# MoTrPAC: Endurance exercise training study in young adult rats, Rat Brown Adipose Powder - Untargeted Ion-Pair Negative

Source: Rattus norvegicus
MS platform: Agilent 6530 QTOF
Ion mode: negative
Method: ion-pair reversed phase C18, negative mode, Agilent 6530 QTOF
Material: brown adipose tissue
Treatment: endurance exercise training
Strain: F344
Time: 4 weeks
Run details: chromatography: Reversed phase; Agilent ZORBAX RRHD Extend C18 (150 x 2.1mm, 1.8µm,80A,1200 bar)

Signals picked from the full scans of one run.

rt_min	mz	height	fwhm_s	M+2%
6.02	842.737	7.1e3	6	-
6.02	728.795	5.5e3	4	-
6.02	290.088	2.8e3	6	-
6.02	800.003	2.7e3	10	-
6.02	882.691	2.2e3	6	-
6.04	957.969	6.9e3	21	-
6.04	646.784	6.7e3	9	-
6.04	388.065	4.6e3	5	-
6.04	750.777	4.6e3	8	-
6.04	336.887	3.5e3	11	-
6.04	962.694	3.0e3	6	-
6.04	848.753	2.5e3	8	-
6.05	132.900	9.7e3	16	-
6.05	137.892	8.2e3	14	-
6.05	456.011	8.2e3	15	77
6.05	434.864	7.9e3	9	-
6.05	99.926	4.9e3	16	-
6.05	864.719	4.4e3	8	-
6.05	766.742	3.1e3	9	-
6.07	652.799	3.7e3	10	-
6.07	548.808	3.1e3	11	-
6.07	330.873	2.7e3	13	-
6.09	611.145	4.4e3	17	18
6.10	956.974	4.8e3	20	-
6.10	153.869	3.7e3	14	-
6.12	450.831	2.6e3	10	-
6.14	399.948	9.6e3	12	82
6.15	155.866	2.9e3	15	-
6.15	402.947	2.6e3	13	-
6.17	70.947	9.3e3	17	-
6.17	356.098	2.4e3	6	-
6.19	436.943	3.9e3	9	68
6.19	270.797	2.8e3	14	-
6.22	574.936	3.0e3	7	-
6.22	485.101	2.9e3	7	-
6.24	476.958	6.4e3	9	-
6.24	72.944	5.8e3	17	-
6.24	758.970	5.7e3	8	-
6.24	856.946	4.8e3	3	-
6.24	498.941	2.7e3	8	-
6.24	694.894	2.4e3	5	-
6.24	596.917	2.4e3	5	-
6.24	872.912	2.3e3	7	-
6.24	850.928	2.2e3	6	-
6.25	1040.980	2.4e3	7	-
6.27	899.040	3.9e3	7	-
6.27	1181.051	3.4e3	5	-
6.27	1012.983	2.3e3	11	-
6.29	1083.073	9.3e3	5	11
6.29	921.022	7.7e3	7	15
6.29	823.045	6.1e3	6	-
6.29	817.032	5.0e3	6	11
6.29	525.073	4.5e3	5	-
6.29	654.977	4.3e3	8	-
6.29	915.004	4.1e3	6	15
6.29	736.988	3.8e3	7	-
6.29	199.001	3.2e3	6	-
6.29	936.988	3.2e3	6	-
6.29	1034.963	3.0e3	6	-
6.29	1175.033	2.8e3	5	-
6.29	598.995	2.7e3	7	-
6.29	1197.017	2.5e3	6	-
6.29	592.976	2.5e3	5	-
6.30	378.981	9.7e3	8	-
6.30	316.981	7.0e3	6	-
6.30	660.992	5.2e3	6	-
6.30	78.960	5.1e3	7	-
6.30	217.003	4.3e3	6	-
6.30	557.001	3.4e3	5	-
6.30	752.954	3.2e3	7	-
6.30	774.935	3.1e3	7	-
6.30	341.025	3.1e3	5	-
6.30	59.015	2.9e3	5	-
6.30	1018.999	2.9e3	7	-
6.30	318.977	2.6e3	4	-
6.30	116.929	2.6e3	4	-
6.30	281.005	2.2e3	4	-
6.30	943.004	2.1e3	6	-
6.32	247.014	3.3e3	5	-
6.39	477.032	3.7e3	11	-
6.40	1010.026	1.2e4	8	8
6.40	779.082	5.2e3	5	-
6.40	1062.097	4.5e3	5	-
6.40	1077.059	3.3e3	5	-
6.42	647.031	2.8e3	9	-
6.44	128.035	7.1e3	7	-
6.45	313.052	5.2e3	6	-
6.45	325.008	2.4e3	12	-
6.45	240.049	2.4e3	8	-
6.47	234.976	8.6e3	17	52
6.47	419.048	8.1e3	6	-
6.47	277.024	7.2e3	8	-
6.47	389.038	5.2e3	7	-
6.47	359.027	5.1e3	8	-
6.47	346.990	3.6e3	5	-
6.47	406.317	2.7e3	12	-
6.47	437.022	2.2e3	7	-
6.47	531.061	2.2e3	6	-
6.49	314.981	5.3e3	6	-
6.49	171.028	4.3e3	9	-
6.49	483.048	3.9e3	9	-
6.49	426.995	3.8e3	9	-
6.49	448.976	2.2e3	10	-
6.50	247.014	8.0e3	8	-
6.50	204.965	4.5e3	13	-
6.50	336.963	3.4e3	7	-
6.50	324.088	2.7e3	6	-
6.50	320.998	2.5e3	7	-
6.50	206.961	2.2e3	9	-
6.52	287.053	5.6e3	5	-
6.52	329.017	5.1e3	10	-
6.52	316.981	4.3e3	6	-
6.52	111.021	3.4e3	6	-
6.52	411.021	3.4e3	10	-
6.52	322.115	3.0e3	5	-
6.52	286.969	2.9e3	9	-
6.52	264.904	2.2e3	14	-
6.54	229.012	6.9e3	8	-
6.54	306.952	3.6e3	8	-
6.54	328.939	3.0e3	7	-
6.54	348.973	2.9e3	5	-
6.54	349.054	2.6e3	5	-
6.54	368.972	2.5e3	11	-
6.54	266.959	2.4e3	14	-
6.55	408.992	5.9e3	6	-
6.55	316.980	5.9e3	14	-
6.55	276.941	5.5e3	13	-
6.55	398.982	3.4e3	12	-
6.55	346.297	3.3e3	16	-
6.55	511.024	3.2e3	10	-
6.55	340.994	2.8e3	6	-
6.55	499.015	2.5e3	12	-
6.55	312.967	2.3e3	10	-
6.55	469.007	2.3e3	13	-
6.57	489.041	5.8e3	10	-
6.57	579.073	5.2e3	6	-
6.57	311.015	3.6e3	8	-
6.57	490.995	2.9e3	14	-
6.57	236.947	2.9e3	11	-
6.57	160.962	2.7e3	8	-
6.57	484.978	2.6e3	15	-
6.57	788.979	2.4e3	9	-
6.57	319.043	2.3e3	5	-
6.57	393.018	2.3e3	10	-
6.57	444.961	2.3e3	11	-
6.57	272.975	2.2e3	6	-
6.59	571.044	7.2e3	6	-
6.59	555.084	6.8e3	5	-
6.59	388.958	6.4e3	8	-
6.59	387.011	5.3e3	7	-
6.59	807.081	2.7e3	5	-
6.59	506.964	2.6e3	11	-
6.59	563.017	2.5e3	9	-
6.59	577.064	2.3e3	5	-
6.59	973.012	2.2e3	5	-
6.59	372.039	2.2e3	17	-
6.59	593.026	2.2e3	4	-
6.60	541.033	1.1e4	8	-
6.60	378.981	1.0e4	13	-
6.60	547.054	6.2e3	6	-
6.60	281.005	5.6e3	6	-
6.60	200.955	3.7e3	7	-
6.60	801.061	3.4e3	8	-
6.60	385.002	3.3e3	7	-
6.60	823.046	3.2e3	7	-
6.60	531.089	3.0e3	5	-
6.60	377.055	3.0e3	6	-
6.60	691.004	2.9e3	7	-
6.60	669.019	2.8e3	9	-
6.60	400.969	2.7e3	8	-
6.60	318.975	2.4e3	15	-
6.60	601.052	2.2e3	6	-
6.60	853.059	2.2e3	4	-
6.62	283.068	1.1e4	6	-
6.62	315.096	5.3e3	6	-
6.62	364.966	4.4e3	9	-
6.62	501.060	4.1e3	6	-
6.62	491.112	3.9e3	5	-
6.62	363.014	3.6e3	10	-
6.62	780.954	3.5e3	6	-
6.62	515.104	3.3e3	6	-
6.62	196.895	3.3e3	10	-
6.62	767.106	2.7e3	5	-
6.62	99.926	2.6e3	14	-
6.62	429.036	2.6e3	6	-
6.62	583.059	2.4e3	5	-
6.62	881.044	2.3e3	6	-
6.62	412.953	2.2e3	10	-
6.62	394.955	2.2e3	8	-
6.62	191.020	2.2e3	16	-
6.64	429.154	1.1e4	4	38
6.64	323.041	7.9e3	6	-
6.64	543.096	6.1e3	6	-
6.64	407.172	6.1e3	6	-
6.64	505.140	5.2e3	6	-
6.64	379.044	4.7e3	7	-
6.64	660.993	4.5e3	8	-
6.64	381.037	4.3e3	7	-
6.64	399.026	4.3e3	7	-
6.64	367.088	4.3e3	6	-
6.64	605.049	4.0e3	6	-
6.64	421.010	3.4e3	7	-
6.64	758.970	3.3e3	7	-
6.64	543.044	3.2e3	7	-
6.64	391.081	3.1e3	6	-
6.64	307.068	3.1e3	5	-
6.64	146.983	3.0e3	5	-
6.64	498.940	3.0e3	11	-
6.64	611.144	2.9e3	19	-
6.64	587.142	2.7e3	4	-
6.64	263.037	2.7e3	4	-
6.64	599.033	2.6e3	6	-
6.64	100.934	2.5e3	15	-
6.64	711.165	2.5e3	4	-
6.64	442.996	2.4e3	11	-
6.64	507.075	2.4e3	7	-
6.64	463.039	2.4e3	6	-
6.64	507.135	2.3e3	4	-
6.64	718.992	2.2e3	4	-
6.64	405.042	2.2e3	6	-
6.64	225.065	2.2e3	4	-
6.65	130.944	1.1e4	6	-
6.65	443.074	8.3e3	7	30
6.65	141.017	7.3e3	13	-
6.65	59.015	6.9e3	16	-
6.65	301.056	3.6e3	8	-
6.65	473.084	3.5e3	6	-
6.65	132.924	3.1e3	15	-
6.65	116.051	2.8e3	6	-
6.65	521.001	2.7e3	10	-
6.65	117.929	2.7e3	14	-
6.65	321.075	2.6e3	5	-
6.65	282.958	2.5e3	10	-
6.65	216.928	2.2e3	12	-
6.65	349.047	2.2e3	6	-
6.67	299.006	9.1e3	13	-
6.67	341.025	8.2e3	14	-
6.67	438.994	4.3e3	11	-
6.67	422.997	4.0e3	12	-
6.67	423.022	3.7e3	8	-
6.67	374.989	3.5e3	10	-
6.67	392.964	2.5e3	13	-
6.67	92.929	2.4e3	7	-
6.67	305.024	2.3e3	12	-
6.67	460.981	2.2e3	9	-
6.68	103.041	5.6e3	4	-
6.68	324.088	3.9e3	4	-
6.68	385.050	3.7e3	8	-
6.68	401.023	3.2e3	18	-
6.68	1037.933	2.9e3	25	-
6.70	350.979	1.0e4	5	-
6.70	297.036	9.5e3	3	-
6.70	484.960	6.7e3	3	-
6.70	290.966	6.5e3	5	-
6.70	274.992	5.4e3	6	-
6.70	713.046	5.1e3	5	-
6.70	403.039	4.4e3	4	-
6.70	283.019	4.2e3	6	-
6.70	461.047	4.0e3	12	-
6.70	550.995	4.0e3	6	-
6.70	478.945	3.6e3	11	-
6.70	647.013	3.6e3	6	-
6.70	529.003	3.4e3	4	-
6.70	866.939	2.6e3	6	-
6.70	294.937	2.5e3	7	-
6.72	253.010	1.2e4	12	-
6.72	386.985	1.2e4	9	-
6.72	268.979	8.7e3	12	-
6.72	656.973	6.4e3	10	-
6.72	253.049	4.7e3	5	-
6.72	464.925	4.7e3	4	-
6.72	940.973	4.1e3	9	-
6.72	752.994	3.8e3	10	-
6.72	650.959	3.7e3	9	-
6.72	844.955	3.5e3	9	-
6.72	1013.023	3.5e3	4	-
6.72	850.970	3.4e3	9	-
6.72	437.056	3.4e3	6	-
6.72	420.923	3.3e3	11	-
6.72	592.937	3.3e3	8	-
6.72	885.062	3.2e3	4	-
6.72	1079.058	2.9e3	4	-
6.72	641.002	2.9e3	9	-
6.72	366.954	2.8e3	6	-
6.72	1038.950	2.8e3	13	-
6.73	991.040	1.2e4	6	12
6.73	828.988	8.6e3	7	-
6.73	286.947	8.0e3	8	-
6.73	1179.018	7.0e3	5	-
6.73	985.023	5.8e3	5	-
6.73	1185.035	5.3e3	8	-
6.73	574.964	4.8e3	10	-
6.73	367.007	3.1e3	9	-
6.73	1051.947	2.6e3	26	-
6.73	813.011	2.5e3	6	-
6.73	1007.009	2.4e3	7	-
6.73	534.187	2.4e3	8	-
6.73	363.034	2.4e3	10	-
6.73	298.887	2.3e3	7	-
6.73	668.931	2.1e3	7	-
6.75	570.954	1.1e4	7	42
6.75	1108.976	1.1e4	5	46
6.75	398.940	1.1e4	8	47
6.75	742.967	1.0e4	6	44
6.75	250.973	7.5e3	6	-
6.75	470.900	7.0e3	6	-
6.75	994.985	5.3e3	6	-
6.75	1083.987	5.0e3	5	-
6.75	1001.002	4.4e3	7	36
6.75	1194.994	4.4e3	7	72
6.75	1163.053	3.9e3	5	-
6.75	666.057	3.6e3	6	-
6.75	467.901	3.6e3	5	-
6.75	881.039	3.5e3	4	-
6.75	764.950	3.5e3	7	-
6.75	642.917	3.5e3	6	-
6.75	1034.942	3.4e3	6	-
6.75	840.944	3.4e3	5	-
6.75	469.902	3.2e3	5	-
6.75	1157.036	3.0e3	4	-
6.75	458.962	2.9e3	11	-
6.75	636.927	2.5e3	6	-
6.75	639.914	2.4e3	5	-
6.75	1105.977	2.4e3	6	-
6.77	918.992	1.1e4	7	14
6.77	341.005	8.0e3	7	-
6.77	925.006	7.7e3	8	-
6.77	1112.985	7.5e3	7	-
6.77	746.977	7.3e3	8	-
6.77	822.971	6.1e3	7	-
6.77	1016.967	6.1e3	7	-
6.77	1188.980	5.8e3	6	-
6.77	936.963	5.3e3	7	-
6.77	1130.958	4.4e3	7	-
6.77	468.900	3.9e3	6	-
6.77	178.885	3.7e3	12	-
6.77	288.943	3.7e3	8	-
6.77	466.901	2.7e3	5	-
6.77	1132.957	2.3e3	6	-
6.77	838.071	2.2e3	5	-
6.78	1022.983	4.8e3	10	-
6.78	1118.998	2.8e3	8	-
6.80	502.988	4.8e3	6	-
6.80	272.954	2.4e3	12	-
6.82	485.015	1.1e4	6	-
6.82	373.025	7.9e3	8	-
6.82	435.022	7.4e3	5	-
6.82	524.970	3.9e3	5	-
6.82	437.017	3.8e3	4	-
6.82	482.101	3.6e3	7	-
6.82	679.009	2.8e3	6	-
6.82	504.985	2.6e3	5	-
6.82	768.958	2.2e3	11	-
6.83	229.069	1.2e4	5	-
6.83	491.031	1.1e4	6	-
6.83	367.055	8.2e3	4	-
6.83	395.004	7.1e3	6	-
6.83	379.039	6.8e3	7	-
6.83	445.049	5.9e3	6	-
6.83	506.998	5.8e3	6	-
6.83	457.003	4.7e3	5	-
6.83	611.043	4.5e3	4	-
6.83	313.003	3.6e3	6	-
6.83	352.956	3.3e3	7	-
6.83	513.016	3.1e3	10	-
6.83	265.003	3.1e3	5	-
6.83	499.052	2.8e3	5	-
6.83	273.039	2.7e3	5	-
6.83	534.999	2.1e3	12	-
6.85	423.065	1.2e4	4	-
6.85	263.007	9.2e3	5	-
6.85	305.055	8.5e3	5	-
6.85	261.030	8.1e3	6	-
6.85	349.082	6.7e3	4	-
6.85	439.031	5.5e3	5	-
6.85	543.080	5.4e3	5	-
6.85	218.981	5.3e3	8	-
6.85	185.043	4.5e3	5	-
6.85	387.058	3.7e3	6	-
6.85	319.017	3.6e3	6	-
6.85	431.083	3.5e3	4	-
6.85	416.992	2.9e3	7	-
6.85	458.999	2.4e3	6	-
6.85	220.977	2.3e3	6	-
6.87	318.077	3.9e3	6	-
6.87	426.077	3.4e3	5	-
6.87	300.984	2.7e3	6	-
6.87	382.990	2.3e3	7	-
6.87	426.029	2.3e3	9	-
6.88	189.041	8.4e3	6	-
6.88	180.842	8.1e3	6	-
6.88	178.844	6.9e3	6	-
6.88	346.058	5.0e3	5	-
6.88	160.843	4.7e3	4	-
6.88	348.055	4.0e3	4	-
6.88	478.090	3.5e3	7	-
6.88	494.044	2.8e3	11	-
6.88	1001.919	2.7e3	6	-
6.88	999.921	2.6e3	6	-
6.90	132.924	8.2e3	7	-
